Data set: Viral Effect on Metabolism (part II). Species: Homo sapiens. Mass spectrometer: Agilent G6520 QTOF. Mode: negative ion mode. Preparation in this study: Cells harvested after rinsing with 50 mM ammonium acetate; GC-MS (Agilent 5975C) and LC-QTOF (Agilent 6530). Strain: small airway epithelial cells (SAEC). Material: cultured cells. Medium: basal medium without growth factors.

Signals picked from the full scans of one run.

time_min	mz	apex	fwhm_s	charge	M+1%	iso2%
17.67	192.071	1.3e3	9	-	-	-
17.69	325.019	1.5e3	67	-	-	-
17.69	517.283	1.2e3	33	-	-	-
17.70	432.265	1.9e3	181	-	-	-
17.70	460.309	1.5e3	45	-	-	-
17.72	624.406	1.5e3	135	-	-	-
17.72	515.289	1.3e3	29	-	-	-
17.74	463.287	1.8e3	8	-	-	-
17.75	275.016	1.5e3	8	-	-	-
17.75	511.282	1.2e3	8	-	-	-
17.77	304.170	1.6e3	92	-	-	-
17.77	418.252	1.6e3	34	-	-	-
17.77	116.072	1.2e3	49	-	-	-
17.77	265.147	1.2e3	107	-	-	-
17.79	422.087	2.5e3	12	-	-	-
17.79	517.288	1.2e3	11	-	-	-
17.79	301.235	1.2e3	75	-	-	-
17.80	414.253	1.6e3	203	-	-	-
17.80	198.954	1.2e3	22	-	-	-
17.84	301.013	1.2e3	9	-	-	-
17.85	261.128	1.2e3	161	-	-	-
17.87	111.009	1.6e3	9	-	-	-
17.87	196.037	1.5e3	12	-	-	-
17.87	219.020	1.3e3	15	-	-	-
17.87	445.289	1.3e3	22	-	-	-
17.87	179.029	1.2e3	10	-	-	-
17.89	134.036	1.1e3	11	-	-	-
17.89	635.362	1.1e3	123	-	-	-
17.92	272.003	1.6e3	12	-	-	-
17.92	742.065	1.2e3	11	-	-	-
17.94	253.069	2.1e3	40	-	-	-
17.94	186.988	1.5e3	24	-	-	-
17.94	263.040	1.2e3	24	-	-	-
17.95	255.028	1.6e3	11	-	-	-
17.95	272.000	1.6e3	12	-	-	-
17.95	475.298	1.5e3	101	-	-	-
17.95	404.235	1.2e3	10	-	-	-
17.95	511.294	1.1e3	11	-	-	-
17.97	601.008	2.6e3	10	-	-	-
17.97	423.273	1.8e3	7	-	-	-
17.97	402.994	1.4e3	13	-	-	-
17.97	143.108	1.4e3	157	-	-	-
17.99	485.263	1.1e3	70	-	-	-
18.00	450.313	2.4e3	120	-	-	-
18.00	499.271	1.1e3	10	-	-	-
18.04	565.321	1.3e3	106	-	-	-
18.04	330.992	1.3e3	23	-	-	-
18.05	463.287	1.8e3	16	1	50	-
18.07	287.221	1.2e3	7	-	-	-
18.09	499.278	1.3e3	37	-	-	-
18.09	375.180	1.3e3	102	-	-	-
18.09	625.400	1.2e3	25	-	-	-
18.10	271.026	1.6e3	37	-	-	-
18.10	271.083	1.3e3	7	-	-	-
18.12	489.281	2.6e3	88	-	-	-
18.12	227.202	1.7e3	200	-	-	-
18.14	583.350	1.7e3	10	-	-	-
18.14	129.020	1.6e3	8	-	-	-
18.14	436.278	1.5e3	9	-	-	-
18.15	184.985	2.6e3	10	-	-	-
18.15	117.000	1.1e3	33	-	-	-
18.17	220.888	1.4e3	59	-	-	-
18.19	202.054	1.8e3	112	-	-	-
18.19	419.270	1.3e3	8	-	-	-
18.22	196.994	2.4e3	88	-	-	-
18.22	487.281	2.2e3	187	-	-	-
18.25	271.078	1.3e3	13	-	-	-
18.27	514.300	1.2e3	17	-	-	-
18.27	389.270	1.1e3	12	-	-	-
18.32	599.378	2.3e3	319	1	38	-
18.32	186.987	1.5e3	11	-	-	-
18.32	168.989	1.4e3	7	-	-	-
18.32	375.184	1.3e3	7	-	-	-
18.34	235.181	1.4e3	30	-	-	-
18.34	477.330	1.3e3	46	-	-	-
18.35	474.281	1.5e3	56	-	-	-
18.37	291.102	1.3e3	11	-	-	-
18.37	241.217	1.1e3	79	-	-	-
18.40	463.292	2.2e3	37	-	-	-
18.40	297.202	2.0e3	203	-	-	-
18.40	180.995	1.2e3	35	-	-	-
18.40	351.093	1.1e3	74	-	-	-
18.42	419.273	1.4e3	39	-	-	-
18.42	232.180	1.2e3	20	-	-	-
18.42	287.220	1.2e3	5	-	-	-
18.44	460.300	1.1e3	24	-	-	-
18.47	347.211	1.5e3	43	-	-	-
18.47	176.981	1.2e3	22	-	-	-
18.49	365.230	2.2e3	60	-	-	-
18.50	263.039	1.5e3	43	-	-	-
18.50	234.924	1.2e3	23	-	-	-
18.52	475.299	1.6e3	126	-	-	-
18.52	445.288	1.3e3	27	-	-	-
18.54	431.273	1.2e3	34	-	-	-
18.55	423.277	2.3e3	69	-	-	-
18.60	404.232	1.2e3	56	-	-	-
18.62	176.983	1.3e3	20	-	-	-
18.62	490.299	1.2e3	41	-	-	-
18.64	157.123	2.3e3	359	-	-	-
18.64	383.999	2.1e3	12	1	28	-
